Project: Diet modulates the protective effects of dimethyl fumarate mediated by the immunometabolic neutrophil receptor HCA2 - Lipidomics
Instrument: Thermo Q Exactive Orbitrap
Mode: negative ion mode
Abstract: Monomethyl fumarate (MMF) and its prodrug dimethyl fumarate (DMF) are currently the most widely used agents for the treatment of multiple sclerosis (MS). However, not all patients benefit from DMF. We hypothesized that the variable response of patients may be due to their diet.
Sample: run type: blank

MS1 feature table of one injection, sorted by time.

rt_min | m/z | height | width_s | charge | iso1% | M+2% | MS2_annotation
0.25 | 483.797 | 1.0e5 | 6 | - | - | - |
0.25 | 469.781 | 9.2e4 | 6 | - | - | - |
1.31 | 273.034 | 1.0e5 | 9 | 1 | 14 | 4 |
1.63 | 329.047 | 1.6e5 | 11 | 1 | 11 | 7 |
1.65 | 497.168 | 1.9e5 | 11 | 1 | 26 | 6 |
1.65 | 267.160 | 9.5e4 | 10 | 1 | 16 | - |
1.70 | 395.244 | 1.7e5 | 11 | 1 | 23 | 4 |
1.96 | 265.147 | 6.2e6 | 10 | 1 | 13 | 5 | C12H26O4S [M-H]-
1.96 | 350.125 | 5.5e5 | 10 | 1 | 13 | 5 |
1.96 | 277.180 | 2.6e5 | 7 | 1 | 16 | - |
1.96 | 395.105 | 1.1e5 | 10 | - | - | - |
1.96 | 367.150 | 9.2e4 | 9 | 1 | 24 | - |
1.99 | 553.284 | 5.3e5 | 8 | 1 | 25 | 7 |
1.99 | 333.135 | 3.9e5 | 10 | 1 | 15 | 4 |
1.99 | 323.106 | 9.7e4 | 10 | 1 | 14 | 41 |
1.99 | 537.097 | 8.5e4 | 9 | 1 | 24 | - |
2.01 | 297.152 | 5.8e5 | 10 | 1 | 21 | 7 |
2.22 | 309.174 | 5.8e5 | 11 | 1 | 16 | - |
2.29 | 311.168 | 2.0e6 | 12 | 1 | 19 | 4 |
2.29 | 379.156 | 1.3e5 | 12 | 1 | 24 | 7 |
2.36 | 353.200 | 5.7e5 | 11 | 1 | 18 | 5 |
2.46 | 397.226 | 3.7e5 | 11 | 1 | 19 | 2 |
2.50 | 441.252 | 2.2e5 | 11 | 1 | 22 | - |
2.52 | 485.279 | 1.3e5 | 11 | 1 | 24 | - |
2.55 | 378.156 | 2.5e5 | 9 | - | - | - |
2.55 | 609.347 | 1.2e5 | 8 | 1 | 31 | - |
2.57 | 293.179 | 3.0e6 | 9 | 1 | 16 | 4 |
2.57 | 361.166 | 3.0e5 | 9 | 1 | 16 | 6 |
2.60 | 325.184 | 2.2e6 | 13 | 1 | 21 | 5 |
2.60 | 469.257 | 9.3e4 | 11 | 1 | 22 | - |
2.62 | 393.171 | 1.5e5 | 13 | 1 | 19 | - |
2.62 | 410.161 | 8.2e4 | 11 | 1 | 17 | - |
2.68 | 526.315 | 3.4e5 | 9 | 1 | 26 | 4 |
2.93 | 337.205 | 3.7e5 | 9 | 1 | 18 | - |
2.97 | 516.332 | 1.4e5 | 11 | 1 | 27 | - |
3.00 | 339.200 | 1.4e6 | 15 | 1 | 20 | 4 |
3.02 | 407.187 | 9.5e4 | 16 | - | - | - |
3.06 | 417.210 | 8.4e4 | 16 | - | - | - |
3.16 | 381.231 | 3.9e5 | 10 | 1 | 20 | - |
3.22 | 777.351 | 6.2e5 | 12 | - | - | - |
3.22 | 845.339 | 3.2e5 | 15 | 1 | 54 | - |
3.22 | 913.325 | 2.5e5 | 12 | 1 | 39 | - |
3.22 | 981.312 | 2.1e5 | 12 | 1 | 37 | - |
3.22 | 1441.716 | 2.0e5 | 12 | - | - | - |
3.22 | 590.379 | 1.6e5 | 10 | - | - | - |
3.22 | 708.357 | 1.0e5 | 15 | - | - | - |
3.27 | 573.389 | 3.3e7 | 10 | 1 | 29 | 7 |
3.27 | 513.368 | 1.8e7 | 10 | 1 | 26 | 5 |
3.27 | 1101.779 | 2.2e6 | 9 | 1 | 65 | 17 |
3.27 | 572.383 | 2.2e6 | 11 | - | - | - |
3.27 | 1237.753 | 8.8e5 | 10 | 1 | 70 | 25 |
3.27 | 613.292 | 4.3e5 | 8 | - | - | - |
3.27 | 425.257 | 3.7e5 | 9 | - | - | - |
3.27 | 741.301 | 2.9e5 | 9 | - | - | - |
3.27 | 1698.158 | 2.8e5 | 8 | 1 | 93 | 43 |
3.27 | 1630.164 | 2.7e5 | 9 | 1 | 97 | - |
3.27 | 1834.126 | 2.0e5 | 8 | - | - | - |
3.27 | 719.318 | 1.8e5 | 10 | - | - | - |
3.27 | 839.321 | 1.7e5 | 12 | - | - | - |
3.27 | 877.276 | 1.5e5 | 14 | - | - | - |
3.27 | 907.308 | 1.5e5 | 14 | - | - | - |
3.27 | 855.294 | 1.5e5 | 11 | - | - | - |
3.27 | 673.313 | 1.4e5 | 14 | - | - | - |
3.27 | 617.415 | 1.2e5 | 12 | - | - | - |
3.27 | 699.336 | 1.1e5 | 16 | - | - | - |
3.27 | 287.285 | 1.0e5 | 12 | - | - | - |
3.27 | 1367.707 | 1.0e5 | 8 | - | - | - |
3.27 | 565.357 | 1.0e5 | 10 | - | - | - |
3.29 | 641.376 | 1.9e6 | 12 | 1 | 29 | 7 |
3.29 | 288.292 | 1.4e6 | 14 | 1 | 18 | - |
3.29 | 1169.767 | 1.3e6 | 9 | 1 | 55 | 24 |
3.29 | 709.364 | 1.1e6 | 12 | 1 | 31 | 10 |
3.29 | 512.361 | 1.1e6 | 11 | - | - | - |
3.29 | 1305.740 | 5.8e5 | 10 | 1 | 78 | 28 |
3.29 | 1373.728 | 4.7e5 | 10 | 1 | 47 | - |
3.29 | 1100.774 | 2.7e5 | 8 | - | - | - |
3.29 | 1766.141 | 2.5e5 | 8 | 1 | 80 | - |
3.29 | 587.404 | 2.3e5 | 12 | - | - | - |
3.29 | 771.334 | 2.0e5 | 10 | - | - | - |
3.29 | 703.347 | 1.7e5 | 12 | - | - | - |
3.29 | 563.360 | 1.6e5 | 12 | - | - | - |
3.29 | 631.347 | 1.4e5 | 12 | - | - | - |
3.29 | 1049.300 | 9.8e4 | 18 | - | - | - |
3.29 | 767.323 | 9.5e4 | 16 | - | - | - |
3.29 | 1117.289 | 9.0e4 | 18 | - | - | - |
3.33 | 1013.728 | 7.8e5 | 8 | 1 | 50 | 18 |
3.33 | 1081.715 | 3.4e5 | 8 | - | - | - |
3.33 | 1149.702 | 2.6e5 | 14 | 1 | 87 | - |
3.33 | 1217.689 | 2.1e5 | 8 | 1 | 45 | - |
3.33 | 809.288 | 1.9e5 | 12 | - | - | - |
3.33 | 778.355 | 1.9e5 | 14 | - | - | - |
3.33 | 640.370 | 1.4e5 | 12 | - | - | - |
3.33 | 293.175 | 1.3e5 | 15 | - | - | - |
3.35 | 485.337 | 9.8e6 | 9 | 1 | 24 | 4 |
3.35 | 473.281 | 1.2e6 | 8 | 1 | 32 | - |
3.35 | 484.330 | 5.9e5 | 11 | - | - | - |
3.35 | 585.261 | 3.8e5 | 8 | - | - | - |
3.35 | 513.309 | 1.6e5 | 5 | 1 | 38 | - |
3.35 | 469.282 | 1.5e5 | 10 | - | - | - |
3.35 | 554.242 | 9.1e4 | 15 | - | - | - |
